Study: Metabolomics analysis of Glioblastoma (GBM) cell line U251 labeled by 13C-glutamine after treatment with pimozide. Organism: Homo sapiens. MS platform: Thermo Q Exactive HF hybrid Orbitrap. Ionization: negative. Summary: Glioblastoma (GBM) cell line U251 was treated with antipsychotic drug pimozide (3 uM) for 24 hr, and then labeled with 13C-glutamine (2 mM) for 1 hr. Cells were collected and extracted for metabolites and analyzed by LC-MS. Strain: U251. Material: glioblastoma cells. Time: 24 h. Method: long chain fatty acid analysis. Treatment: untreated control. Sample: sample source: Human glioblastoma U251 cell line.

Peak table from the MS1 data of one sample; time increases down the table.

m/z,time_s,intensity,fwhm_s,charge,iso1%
419.318,783,1.1e5,2,1,32
360.268,783,1.1e5,3,1,25
346.929,783,7.9e4,12,-,-
255.176,784,1.8e5,7,-,-
449.328,784,4.0e5,3,1,29
387.276,784,1.2e5,3,1,24
373.259,784,1.1e5,3,1,22
399.276,784,1.0e5,7,-,-
620.396,784,9.2e4,3,1,37
319.230,784,6.5e4,7,-,-
413.291,784,8.1e4,6,1,26
509.371,785,3.3e5,3,1,29
275.202,785,1.1e5,4,-,-
523.386,785,2.4e5,3,1,30
392.934,785,1.3e5,12,-,-
301.218,785,1.8e5,4,1,22
644.396,785,7.7e4,3,-,-
319.195,785,6.8e4,5,-,-
348.926,786,6.6e4,11,-,-
419.301,786,3.5e5,3,1,23
423.276,786,3.4e5,3,-,-
433.318,786,2.6e5,3,1,27
219.176,786,8.6e4,5,-,-
311.259,786,7.7e4,6,-,-
437.292,786,2.4e5,3,1,29
295.228,786,2.2e5,5,1,22
424.279,786,9.4e4,3,-,-
372.277,786,1.3e5,3,-,-
309.191,787,1.7e5,2,-,-
375.184,787,1.2e5,3,-,-
408.948,787,6.5e4,11,-,-
382.298,788,6.3e4,3,-,-
354.220,788,1.8e5,7,-,-
389.201,788,8.4e4,3,-,-
360.268,788,7.6e4,2,-,-
299.260,788,6.6e4,9,-,-
601.030,788,6.4e4,12,-,-
473.348,788,1.3e5,4,1,28
392.173,788,7.9e4,2,-,-
459.333,788,1.6e5,4,-,-
386.293,788,8.0e4,4,-,-
387.287,788,6.2e4,1,-,-
255.197,788,3.8e5,3,-,-
435.214,788,8.3e4,5,-,-
377.192,788,1.7e5,3,-,-
537.311,788,9.3e4,2,-,-
405.194,788,7.9e4,4,-,-
773.392,788,7.6e4,4,-,-
407.189,788,6.8e4,8,-,-
532.342,789,2.6e5,3,1,32
403.164,789,1.4e5,3,-,-
478.397,789,1.2e5,2,-,-
552.500,789,1.0e5,1,-,-
323.259,789,6.4e4,6,-,-
573.349,789,6.3e4,1,-,-
459.193,789,6.3e4,1,-,-
545.275,789,3.4e5,4,-,-
310.209,789,2.5e5,3,-,-
196.026,789,1.5e5,5,-,-
478.331,789,1.2e5,2,-,-
578.346,789,1.2e5,6,-,-
419.209,789,9.7e4,3,-,-
381.301,789,8.9e4,3,-,-
449.253,789,6.2e4,3,-,-
391.208,789,1.7e5,3,-,-
366.237,789,1.4e5,6,-,-
437.247,789,1.2e5,3,-,-
559.396,789,1.1e5,2,-,-
630.483,789,9.7e4,2,-,-
477.393,789,3.9e5,3,-,-
571.352,789,1.3e5,2,-,-
457.269,789,1.3e5,2,-,-
606.378,789,1.2e5,4,-,-
501.268,789,1.0e5,3,-,-
389.149,789,1.0e5,3,-,-
323.187,789,9.3e4,3,-,-
444.277,789,9.0e4,2,-,-
532.302,789,7.9e4,6,-,-
259.119,789,7.6e4,3,-,-
257.103,789,7.5e4,4,-,-
511.324,789,2.7e5,10,-,-
504.234,789,1.4e5,3,-,-
356.130,789,1.2e5,4,-,-
212.656,789,8.2e4,1,-,-
709.451,789,3.6e5,6,1,28
357.932,789,8.8e4,2,-,-
231.215,789,2.5e5,3,-,-
274.211,789,1.0e5,3,-,-
327.127,790,2.4e5,3,1,35
629.481,790,2.2e5,2,-,-
348.181,790,8.6e4,1,-,-
546.279,790,2.1e5,4,-,-
426.331,790,1.2e5,3,-,-
273.134,790,8.4e4,2,-,-
245.103,790,8.1e4,3,-,-
231.088,790,7.7e4,2,-,-
691.434,790,1.0e5,2,-,-
425.229,790,9.8e4,3,-,-
671.419,790,8.6e4,2,-,-
467.304,790,7.2e4,2,-,-
462.205,790,1.1e5,4,-,-
544.279,790,1.0e5,1,-,-
418.296,790,9.3e4,1,-,-
430.300,790,8.2e4,2,-,-
274.144,790,8.0e4,1,-,-
637.337,790,7.9e4,2,-,-
489.214,790,4.1e5,7,1,27
393.232,790,1.2e5,6,-,-
501.393,790,1.0e5,2,-,-
760.517,790,8.2e4,36,-,-
435.251,791,7.2e4,2,-,-
432.314,791,6.8e4,2,-,-
479.186,791,6.5e4,3,-,-
781.420,791,6.4e4,2,-,-
419.338,791,1.2e5,3,-,-
678.438,791,8.2e4,3,-,-
224.998,791,8.1e4,2,-,-
581.481,791,6.6e4,2,-,-
223.001,791,9.3e4,582,-,-
490.331,791,8.8e4,2,-,-
388.308,791,7.0e4,1,-,-
402.323,791,6.9e4,2,-,-
370.207,791,6.6e4,1,-,-
483.553,791,6.7e4,1,-,-
479.411,791,2.2e5,2,1,41
405.323,791,1.3e5,3,-,-
716.453,791,9.9e4,3,-,-
336.180,791,6.3e4,2,-,-
334.996,791,6.1e4,31,-,-
313.238,791,7.6e4,3,-,-
396.313,791,1.2e5,3,-,-
410.328,791,8.7e4,3,-,-
634.410,792,8.4e4,2,-,-
519.024,792,6.5e4,1,-,-
525.392,792,1.8e5,2,1,41
255.216,792,1.5e5,3,-,-
521.152,792,1.1e5,5,-,-
620.396,792,1.1e5,3,-,-
351.127,792,9.9e4,3,1,28
605.479,792,9.8e4,3,1,30
286.995,792,7.6e4,1,-,-
262.994,792,6.7e4,1,-,-
302.221,792,6.6e4,1,-,-
401.192,792,1.1e5,3,-,-
254.211,793,1.1e5,3,-,-
298.211,793,9.8e4,3,-,-
380.130,793,9.1e4,3,-,-
229.011,793,6.1e4,1,-,-
285.207,793,8.3e4,3,-,-
547.305,793,1.3e5,5,1,37
406.297,793,6.4e4,3,-,-
629.480,793,1.6e5,2,1,36
586.344,794,9.4e4,6,-,-
447.370,794,6.8e4,2,-,-
283.228,794,2.8e5,3,-,-
397.334,794,1.5e5,4,-,-
427.355,794,8.3e4,2,-,-
433.354,794,8.1e4,2,-,-
451.343,794,7.9e4,3,-,-
579.377,794,9.6e4,3,-,-
401.287,794,7.4e4,4,-,-
550.315,794,3.8e5,10,-,-
414.295,794,1.2e5,7,-,-
565.360,794,1.1e5,3,1,23
413.247,794,1.0e5,3,-,-
387.276,794,7.7e4,5,-,-
367.248,795,1.1e5,3,-,-
420.277,795,1.5e5,3,-,-
585.342,795,3.0e5,5,-,-
381.263,795,7.2e4,2,-,-
551.318,796,1.3e5,9,-,-
400.280,796,1.3e5,7,-,-
570.322,796,1.1e5,4,-,-
652.346,796,6.9e4,4,-,-
339.273,796,1.4e5,3,-,-
372.989,796,1.9e5,9,-,-
387.005,796,1.1e5,31,-,-
199.134,796,1.2e5,3,-,-
731.341,796,1.0e5,5,1,50
215.129,796,7.5e4,3,-,-
340.277,796,6.9e4,2,-,-
678.475,796,6.1e4,2,-,-
651.343,797,3.2e5,5,-,-
370.993,797,1.2e5,31,-,-
374.986,797,1.1e5,29,-,-
511.360,797,1.1e5,2,1,43
717.326,797,9.8e4,4,-,-
326.271,797,6.3e4,2,-,-
369.302,797,4.2e5,3,-,-
356.263,797,1.5e5,8,1,29
220.961,797,6.8e4,25,-,-
713.355,797,1.5e5,5,1,41
427.307,797,9.4e4,3,-,-
473.349,797,7.8e4,4,1,23
459.333,797,1.1e5,4,-,-
499.294,798,1.9e5,7,1,27
473.313,798,7.5e4,4,1,36
239.202,799,3.1e5,4,1,17
277.217,799,2.4e5,4,1,21
508.378,799,2.6e5,3,1,34
